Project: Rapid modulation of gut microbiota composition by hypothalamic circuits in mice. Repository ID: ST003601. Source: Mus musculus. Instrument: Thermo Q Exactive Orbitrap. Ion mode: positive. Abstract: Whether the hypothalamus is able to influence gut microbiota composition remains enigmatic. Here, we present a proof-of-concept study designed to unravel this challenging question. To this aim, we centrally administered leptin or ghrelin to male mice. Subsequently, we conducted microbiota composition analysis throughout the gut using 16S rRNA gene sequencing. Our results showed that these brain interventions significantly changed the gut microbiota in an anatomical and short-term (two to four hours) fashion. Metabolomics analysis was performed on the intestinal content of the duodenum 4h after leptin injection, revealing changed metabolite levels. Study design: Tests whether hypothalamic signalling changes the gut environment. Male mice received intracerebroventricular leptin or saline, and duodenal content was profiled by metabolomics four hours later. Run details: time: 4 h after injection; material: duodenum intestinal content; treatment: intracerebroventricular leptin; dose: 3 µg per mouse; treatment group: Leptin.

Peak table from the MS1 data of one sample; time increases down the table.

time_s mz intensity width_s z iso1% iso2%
382 188.1280 4.4e4 20 - - -
382 517.2224 4.2e4 16 - - -
382 400.3208 3.9e4 26 - - -
382 155.1178 3.7e4 43 - - -
382 85.0275 3.7e4 13 - - -
382 126.0208 3.7e4 16 - - -
382 786.5992 3.6e4 33 - - -
382 110.5217 3.4e4 59 - - -
385 166.0722 9.4e5 13 - - -
385 218.1133 5.2e5 16 - - -
385 282.2788 4.4e5 13 - - -
385 450.2844 3.6e5 13 1 28 -
385 363.1328 3.6e5 13 - - -
385 74.0600 2.5e5 29 - - -
385 356.2426 2.1e5 16 - - -
385 201.0868 1.8e5 10 - - -
385 298.2737 1.8e5 20 - - -
385 416.3367 1.5e5 13 - - -
385 800.5795 1.0e5 13 - - -
385 471.3536 5.3e4 16 - - -
385 149.1072 4.5e4 26 - - -
385 246.1597 4.5e4 13 - - -
385 62.0369 2.8e4 40 - - -
388 132.1018 1.5e6 20 - - -
388 426.2844 9.0e5 13 - - -
388 774.5422 5.9e5 13 1 42 -
388 398.2896 5.8e5 13 1 16 -
388 224.0949 3.9e5 13 - - -
388 462.2661 2.6e5 29 - - -
388 83.0411 2.1e5 17 - - -
388 804.5890 1.7e5 16 1 53 -
388 142.0862 1.4e5 16 - - -
388 144.1382 1.2e5 20 - - -
388 412.2685 1.2e5 13 - - -
388 272.1852 6.9e4 13 - - -
388 330.2270 5.1e4 13 - - -
388 149.1487 3.3e4 27 - - -
392 780.5888 4.3e5 20 1 45 -
392 164.0738 3.6e5 13 - - -
392 359.1918 2.0e5 13 - - -
392 60.0810 1.1e5 20 - - -
392 424.2686 9.6e4 13 - - -
392 806.6038 9.5e4 20 1 46 -
392 722.5106 7.2e4 10 - - -
392 387.2232 6.3e4 13 - - -
395 790.5375 5.8e5 13 1 51 -
395 400.2688 5.3e5 13 1 22 -
395 83.0803 3.1e5 66 - - -
395 217.1545 2.3e5 20 - - -
398 300.1991 1.8e5 13 - - -
398 302.3048 1.4e5 20 - - -
398 468.3683 8.5e4 17 - - -
398 876.5577 5.4e4 13 - - -
398 783.5705 4.6e4 17 - - -
402 298.1141 5.4e5 14 - - -
402 700.5265 5.2e5 14 - - -
402 754.5691 5.0e5 24 1 43 13
402 728.5574 3.4e5 14 - - -
402 442.3525 3.1e5 14 1 28 -
402 542.2927 2.8e5 14 - - -
402 796.5837 2.3e5 17 1 52 -
402 782.6033 2.1e5 17 1 50 16
402 146.0963 2.0e5 10 - - -
402 84.0440 7.6e4 26 - - -
405 83.0578 8.8e5 40 1 6 -
405 358.2694 7.4e5 10 - - -
405 82.7269 3.4e5 13 - - -
405 702.5412 1.2e5 17 - - -
405 256.2632 3.7e4 26 - - -
405 171.0762 3.3e4 33 - - -
409 444.3679 4.4e5 13 1 26 -
409 440.3367 4.4e5 17 1 26 -
409 730.5360 1.8e5 13 - - -
409 730.5714 9.8e4 16 - - -
409 398.2535 6.7e4 33 - - -
409 355.2835 2.8e4 43 - - -
412 84.0573 1.4e6 59 - - -
412 462.2663 8.1e5 20 1 32 -
412 384.2736 6.1e5 10 - - -
412 386.2895 5.6e5 10 - - -
412 772.5833 4.7e5 10 1 42 13
412 533.2831 3.4e5 16 - - -
412 414.3209 2.0e5 10 - - -
412 852.5582 1.8e5 16 1 42 -
412 83.0820 1.6e5 16 - - -
412 880.5889 1.3e5 29 1 53 -
412 532.9949 7.2e4 23 - - -
412 369.3510 7.0e4 85 1 39 -
412 83.0442 5.4e4 30 - - -
415 102.0913 1.6e6 118 1 6 -
415 480.2773 1.3e6 20 1 28 -
415 536.3251 7.2e5 20 1 18 -
415 83.0805 4.4e5 29 - - -
415 83.0408 3.8e5 23 - - -
415 593.3340 2.4e5 16 1 34 -
415 133.3296 2.1e5 20 - - -
415 226.6582 6.5e4 20 - - -
415 133.5803 6.5e4 16 - - -
415 129.0730 4.4e4 13 - - -
415 576.3291 4.0e4 16 - - -
